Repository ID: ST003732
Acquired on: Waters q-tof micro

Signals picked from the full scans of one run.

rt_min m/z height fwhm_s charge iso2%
7.62 204.182 2.5e3 3 - -
7.62 235.242 2.1e3 3 - -
7.62 218.197 1.5e3 3 - -
7.62 738.699 1.5e3 3 - -
7.62 849.696 1.5e3 3 1 -
7.62 908.769 1.4e3 4 - -
7.63 119.085 2.3e3 3 - -
7.63 105.070 1.6e3 3 - -
7.63 715.621 4.7e3 3 1 -
7.63 288.274 1.8e3 1 - -
7.63 719.575 3.6e3 2 1 -
7.64 714.619 9.5e3 2 - -
7.64 918.701 1.4e3 4 - -
7.65 663.454 1.0e4 12 1 -
7.65 930.789 6.3e3 3 1 24
7.65 917.701 1.9e3 3 - -
7.66 859.756 1.5e3 8 - -
7.66 885.796 1.3e3 1 - -
7.66 912.786 1.4e3 3 - -
7.66 954.789 1.4e3 2 - -
7.67 953.746 1.6e3 3 - -
7.67 815.641 1.6e3 1 - -
7.67 910.809 1.7e3 2 - -
7.67 665.464 1.6e3 1 - -
7.68 575.505 4.7e3 5 - -
7.68 603.533 3.1e3 8 1 22
7.68 998.817 2.2e3 3 1 -
7.68 577.517 2.1e3 8 1 -
7.68 957.799 1.5e3 2 - -
7.69 836.744 3.9e3 2 1 -
7.69 549.491 1.7e3 4 - -
7.70 1000.830 2.8e3 4 1 -
7.70 1034.853 1.5e3 3 - -
7.70 815.654 7.4e3 4 1 26
7.70 956.797 1.9e3 2 - -
7.70 576.504 1.8e3 5 - -
7.70 972.806 5.1e3 3 1 -
7.70 836.754 4.3e3 3 1 -
7.70 858.755 2.4e3 8 - -
7.70 601.518 1.5e3 4 - -
7.71 849.768 5.1e3 5 - -
7.71 1023.877 1.3e3 3 - -
7.71 810.739 2.3e3 3 - -
7.72 901.813 2.1e3 1 - -
7.72 789.635 3.9e3 3 1 24
7.72 797.740 2.5e3 1 - -
7.72 833.731 1.5e3 3 1 -
7.72 867.685 8.4e3 6 1 -
7.72 862.774 5.0e3 14 - -
7.72 937.808 2.7e3 3 - -
7.73 974.817 9.9e3 4 1 -
7.73 887.782 8.6e3 7 1 24
7.73 970.820 7.2e3 2 1 -
7.73 853.717 4.2e3 5 - -
7.73 915.745 2.1e3 2 - -
7.73 876.792 1.6e3 6 - -
7.73 996.834 5.1e3 3 1 -
7.73 979.775 3.7e3 7 1 22
7.73 936.803 2.6e3 7 - -
7.73 995.740 2.0e3 4 - -
7.73 850.792 1.6e3 2 - -
7.73 904.780 1.4e3 2 - -
7.73 915.793 1.3e3 3 - -
7.73 841.670 7.6e3 7 1 23
7.73 863.782 1.4e3 1 - -
7.73 669.556 1.3e3 4 1 -
7.74 383.367 2.1e3 2 1 -
7.74 239.148 1.4e3 8 - -
7.74 1060.861 1.4e3 2 1 -
7.74 904.745 6.9e3 4 1 -
7.74 910.787 6.8e3 4 1 -
7.74 721.506 2.6e3 4 - -
7.74 869.691 2.3e3 6 - -
7.74 889.735 1.8e3 3 - -
7.74 863.770 1.7e3 4 - -
7.75 952.808 1.6e3 2 - -
7.75 916.743 1.6e3 3 - -
7.75 901.801 4.0e3 2 1 -
7.75 931.716 1.9e3 2 1 -
7.75 956.791 1.8e3 2 - -
7.75 890.731 1.8e3 2 - -
7.75 969.733 8.3e3 3 1 32
7.75 977.836 3.1e3 3 - -
7.75 968.833 1.6e3 3 - -
7.75 906.705 1.4e3 3 - -
7.76 989.829 5.6e3 3 1 -
7.76 894.704 5.1e3 9 1 -
7.76 884.771 6.2e3 3 1 -
7.76 912.795 2.6e3 4 - -
7.76 915.737 1.8e3 3 - -
7.76 816.650 1.6e3 2 - -
7.76 941.806 1.4e3 4 - -
7.76 963.813 9.0e3 3 1 -
7.76 879.734 3.6e3 9 - -
7.76 889.723 2.3e3 4 - -
7.76 971.817 1.4e3 2 - -
7.78 937.799 5.6e3 3 1 -
7.78 943.830 2.0e3 1 - -
7.78 858.755 1.6e3 2 - -
7.78 195.122 1.4e3 8 - -
7.78 917.707 4.5e3 3 1 -
7.79 901.728 8.0e3 2 1 -
7.79 752.713 1.4e3 3 - -
7.79 943.840 1.6e3 1 1 -
7.79 944.806 1.3e3 1 - -
7.80 953.781 3.5e3 1 - -
7.80 995.755 1.8e3 3 - -
7.80 906.772 1.5e3 3 - -
7.80 716.635 7.9e3 3 1 30
7.80 737.562 3.0e3 3 1 -
7.80 787.680 2.2e3 2 1 26
7.80 757.670 1.9e3 2 1 -
7.80 885.781 1.5e3 3 - -
7.80 721.591 4.4e3 2 1 -
7.80 783.725 3.0e3 2 - -
7.80 853.722 2.2e3 2 - -
7.80 931.792 1.8e3 2 - -
7.80 953.843 1.3e3 3 - -
7.81 718.653 1.9e3 2 1 -
7.81 690.619 9.5e3 3 1 13
7.81 722.515 1.5e3 6 - -
7.82 711.548 5.5e3 2 1 25
7.82 865.727 4.6e3 6 - -
7.82 905.755 4.0e3 2 - -
7.82 915.798 1.5e3 1 - -
7.82 889.803 1.4e3 2 - -
7.82 1036.868 7.4e3 4 1 27
7.82 453.431 2.0e3 3 - -
7.82 995.742 1.8e3 3 - -
7.82 732.655 1.4e3 2 - -
7.83 866.731 2.9e3 6 - -
7.83 841.691 2.7e3 2 - -
7.83 928.826 1.9e3 3 - -
7.83 839.711 7.1e3 3 1 -
7.83 813.696 5.6e3 3 1 -
7.83 855.686 4.8e3 4 1 16
7.83 902.803 2.6e3 2 - -
7.83 1062.881 2.2e3 4 - -
7.84 916.814 2.3e3 3 - -
7.84 937.806 1.6e3 3 - -
7.84 722.511 1.6e3 5 - -
7.84 979.853 2.0e3 2 - -
7.84 979.815 2.0e3 2 - -
7.84 892.747 1.8e3 3 - -
7.84 1001.832 1.5e3 3 - -
7.84 837.764 1.4e3 6 - -
7.85 955.775 9.3e3 5 1 -
7.85 971.747 8.3e3 7 1 -
7.85 991.845 4.7e3 4 1 26
7.85 829.670 3.6e3 3 1 21
7.85 1060.868 2.6e3 3 1 -
7.85 915.813 1.5e3 3 - -
7.85 907.721 2.3e3 7 1 -
7.85 820.763 1.6e3 2 - -
7.85 782.723 6.0e3 3 - -
7.85 867.689 4.5e3 2 - -
7.85 881.700 3.9e3 5 1 -
7.85 851.708 3.7e3 2 - -
7.85 987.848 3.2e3 3 1 -
7.85 914.826 2.3e3 2 - -
7.85 1063.889 1.3e3 4 - -
7.86 973.749 2.6e3 3 1 -
7.86 1033.834 1.6e3 3 1 -
7.86 803.657 1.5e3 3 - -
7.86 911.784 1.4e3 4 - -
7.86 787.696 1.4e3 1 - -
7.86 784.734 1.3e3 2 - -
7.86 957.783 2.8e3 4 - -
7.86 1032.821 1.5e3 2 - -
7.86 742.648 2.4e3 2 1 -
7.86 880.768 1.9e3 4 - -
7.86 915.802 1.6e3 2 - -
7.87 1006.818 4.0e3 2 1 33
7.87 981.780 2.1e3 3 - -
7.87 1033.846 1.8e3 1 - -
7.87 997.758 2.1e3 6 - -
7.87 962.816 1.6e3 3 - -
7.87 721.508 3.3e3 31 - -
7.87 810.737 1.3e3 2 - -
7.88 957.766 1.8e3 2 - -
7.88 967.837 4.5e3 3 - -
7.88 980.867 1.4e3 2 1 -
7.89 932.777 2.3e3 3 - -
7.89 856.690 1.6e3 3 - -
7.89 906.744 1.5e3 2 - -
7.89 796.724 1.5e3 1 1 -
7.89 810.755 1.4e3 2 - -
7.89 982.795 1.9e3 8 - -
7.89 954.828 1.7e3 2 - -
7.89 998.765 1.4e3 6 - -
7.90 922.717 3.0e3 3 - -
7.90 1000.838 2.1e3 2 - -
7.90 991.853 3.2e3 5 - -
7.90 891.743 2.6e3 7 - -
7.90 936.804 2.3e3 2 - -
7.90 937.795 2.1e3 3 - -
7.90 1077.930 1.5e3 3 1 30
7.90 997.779 1.3e3 2 - -
7.91 893.702 1.0e4 2 1 -
7.91 886.787 6.6e3 9 - -
7.91 716.635 2.1e3 2 - -
7.91 933.736 1.7e3 2 - -
7.91 986.866 1.5e3 1 - -
7.91 913.802 1.0e4 4 1 -
7.92 958.819 6.6e3 3 1 -
7.92 938.818 2.8e3 2 - -
7.92 326.379 1.7e3 11 - -
7.93 979.844 2.0e3 5 1 -
7.93 843.690 1.8e3 1 - -
7.93 981.792 2.6e3 2 - -
7.93 1003.852 2.4e3 7 1 33
7.93 708.506 1.5e3 5 - -
7.93 948.751 1.5e3 3 - -
7.93 933.728 1.3e3 3 - -
7.94 943.771 1.8e3 2 - -
7.95 912.802 7.0e3 8 - -
7.95 930.849 2.6e3 2 - -
7.96 930.761 3.1e3 2 - -
7.96 645.561 1.8e3 3 - -
7.96 1051.911 1.8e3 1 1 -
7.96 865.789 1.8e3 2 - -
7.96 919.733 1.5e3 3 - -
7.96 640.596 1.5e3 2 - -
7.96 904.825 5.8e3 7 - -
7.96 964.838 2.2e3 3 - -
7.96 692.634 1.4e3 3 - -
7.96 882.796 2.3e3 2 1 41
7.97 882.772 3.5e3 2 - -
7.97 954.835 1.8e3 3 - -
7.97 908.802 1.5e3 2 - -
7.97 984.851 1.4e3 3 - -
7.97 871.705 7.5e3 6 1 -
7.97 577.519 2.7e3 7 - -
7.97 671.577 1.6e3 1 - -
7.98 881.750 9.4e3 6 - -
7.98 549.490 3.0e3 3 1 -
7.98 1025.888 2.5e3 1 - -
7.98 523.471 2.1e3 2 - -
7.98 666.620 3.7e3 2 1 13
7.98 671.574 2.0e3 3 1 -
7.99 1002.850 2.8e3 8 - -
7.99 1003.868 2.0e3 2 - -
7.99 1024.866 1.9e3 3 1 53
7.99 892.816 1.4e3 5 - -
7.99 882.756 3.1e3 3 - -
7.99 551.505 1.7e3 4 - -
8.00 938.818 5.6e3 5 - -
8.00 838.770 3.7e3 3 - -
8.00 998.854 3.1e3 3 1 -
8.00 930.840 3.1e3 6 - -
8.00 818.668 2.4e3 2 1 -
8.00 856.753 2.0e3 2 1 -
8.00 667.616 1.3e3 2 - -
8.00 817.670 5.4e3 3 1 25
8.00 549.499 2.0e3 2 - -
8.00 799.746 1.8e3 2 - -
8.00 158.966 1.6e3 3 - -
8.00 826.774 1.3e3 2 - -
8.00 179.036 1.3e3 12 - -
8.00 940.833 2.2e3 3 - -
8.00 903.729 1.5e3 2 1 -
8.01 979.853 2.0e3 3 - -
8.01 976.834 7.8e3 12 1 -
8.01 917.756 1.3e3 2 - -
8.02 943.831 3.0e3 9 - -
8.03 692.636 4.6e3 2 1 20
8.03 969.846 1.6e3 2 - -
8.03 955.775 6.1e3 3 1 -
8.03 663.457 4.8e3 1 - -
8.03 979.843 3.4e3 2 - -
8.03 912.836 1.4e3 2 - -
8.04 941.830 1.1e4 7 1 -
8.04 972.750 3.4e3 3 - -
8.04 326.380 1.8e3 2 - -
8.04 721.502 2.4e3 2 - -
8.04 991.848 2.9e3 3 1 -
8.04 883.727 1.8e3 2 - -
8.05 718.645 3.5e3 1 - -
8.05 970.853 3.2e3 3 1 21
8.05 929.753 5.0e3 2 1 -
8.05 945.733 4.3e3 2 1 -
8.05 966.830 1.7e3 1 - -
8.05 911.746 1.8e3 2 - -
8.06 911.737 2.0e3 1 - -
8.06 723.604 2.7e3 3 1 -
8.06 739.579 2.3e3 3 1 -
8.06 855.733 1.9e3 2 - -
8.06 718.651 8.2e3 2 1 15
8.07 1065.909 1.4e3 4 - -
8.08 980.857 4.3e3 6 - -
8.08 811.763 3.7e3 2 - -
8.08 994.862 3.7e3 7 - -
8.08 909.733 4.7e3 6 - -
8.08 780.745 1.8e3 2 1 -
8.08 869.724 3.6e3 2 - -
8.09 893.760 6.8e3 5 1 -
8.09 910.735 3.8e3 3 - -
8.09 759.682 1.8e3 1 1 -
8.09 934.804 1.8e3 3 - -
8.09 785.697 1.3e3 4 - -
8.09 983.802 2.5e3 6 1 -
8.09 481.460 2.5e3 3 - -
8.09 892.821 1.4e3 4 - -
8.10 978.848 7.3e3 9 - -
8.10 930.833 3.9e3 5 - -
8.10 950.770 1.4e3 2 - -
8.10 883.718 9.8e3 4 1 33
8.10 1064.899 1.4e3 2 - -
8.10 999.775 2.3e3 5 1 -
8.10 744.666 2.3e3 3 1 -
8.12 841.727 9.8e3 3 1 18
8.12 857.703 6.8e3 3 1 27
8.12 979.851 5.5e3 8 - -
8.12 981.863 2.3e3 9 - -
8.12 911.752 1.7e3 2 - -
8.13 1038.885 1.1e4 3 1 29
8.13 973.764 9.6e3 3 1 -
8.13 993.860 5.2e3 8 - -
8.13 913.760 2.9e3 3 - -
8.13 994.885 2.7e3 2 - -
8.13 950.834 1.7e3 3 - -
8.13 810.756 1.1e4 3 1 18
8.13 815.713 4.4e3 3 - -
8.13 831.686 3.0e3 3 1 -
8.13 929.737 2.7e3 3 1 -
8.13 935.821 1.6e3 3 - -
8.13 995.863 1.4e3 4 - -
8.14 910.743 2.3e3 4 - -
8.14 1004.882 1.7e3 3 - -
8.14 887.747 2.8e3 3 - -
8.14 910.818 2.1e3 5 1 -
8.14 1004.864 1.9e3 10 1 -
8.14 930.733 1.7e3 1 - -
8.14 908.803 5.9e3 3 - -
8.14 882.790 5.3e3 2 1 -
8.14 895.717 3.7e3 2 1 -
8.14 919.768 2.1e3 5 - -
8.14 186.222 1.8e3 11 - -
8.14 945.788 1.7e3 5 - -
8.15 903.727 2.5e3 2 - -
8.15 849.788 1.8e3 2 - -
8.15 708.511 1.7e3 11 - -
8.15 326.378 1.4e3 15 - -
8.15 936.751 1.3e3 5 - -
8.16 945.825 1.3e3 1 - -
8.16 940.835 4.3e3 7 - -
8.16 195.123 1.4e3 6 - -
8.17 919.778 3.3e3 3 - -
8.17 946.793 1.6e3 4 - -
8.17 1013.885 2.0e3 1 - -
8.17 903.715 1.7e3 2 1 -
8.17 1079.948 1.5e3 4 1 31
8.17 969.842 1.5e3 2 - -
8.17 935.752 2.9e3 3 - -
8.17 834.783 2.2e3 3 1 -
8.17 931.868 1.7e3 1 - -
8.17 956.828 1.5e3 2 - -
8.17 808.768 1.4e3 3 - -
8.18 967.877 2.0e3 2 - -
8.18 986.852 2.0e3 3 1 -
8.18 914.816 7.0e3 8 - -
8.18 884.793 2.2e3 1 - -
8.18 920.774 1.5e3 5 - -
8.18 808.778 2.4e3 2 1 -
8.18 936.745 1.3e3 3 - -
8.19 722.513 1.9e3 5 - -
8.19 909.818 2.5e3 2 - -
8.19 966.848 1.9e3 3 - -
8.20 935.787 1.5e3 3 - -
8.20 1053.922 1.8e3 3 1 -
8.20 884.759 2.1e3 2 - -
8.20 664.473 1.5e3 2 - -
8.20 951.766 1.4e3 6 - -
8.21 938.841 1.4e3 3 1 -
8.21 960.828 2.1e3 2 - -
8.21 926.750 1.9e3 2 - -
8.22 910.820 7.4e3 3 1 28
8.22 949.761 6.1e3 12 1 -
8.22 970.864 2.6e3 4 - -
8.22 946.830 1.3e3 3 - -
8.22 958.879 2.4e3 4 - -
8.22 912.846 1.9e3 5 - -
8.22 932.862 7.2e3 4 1 -
8.22 603.536 2.4e3 3 1 24
8.23 940.817 1.5e3 3 - -
8.23 889.775 2.5e3 3 - -
8.23 874.721 2.2e3 3 - -
8.23 886.816 1.6e3 3 1 -
8.23 966.859 1.6e3 2 - -
8.23 577.520 7.3e3 3 1 15
8.24 982.873 1.3e3 5 - -
8.24 884.803 9.2e3 3 1 -
8.24 915.821 2.4e3 2 - -
8.24 907.867 1.9e3 2 - -
8.24 935.818 1.5e3 3 - -
8.24 880.821 8.8e3 4 - -
8.25 966.849 1.6e3 2 - -
8.25 551.502 5.5e3 3 1 7
8.25 969.860 4.0e3 11 - -
8.25 920.853 1.5e3 3 - -
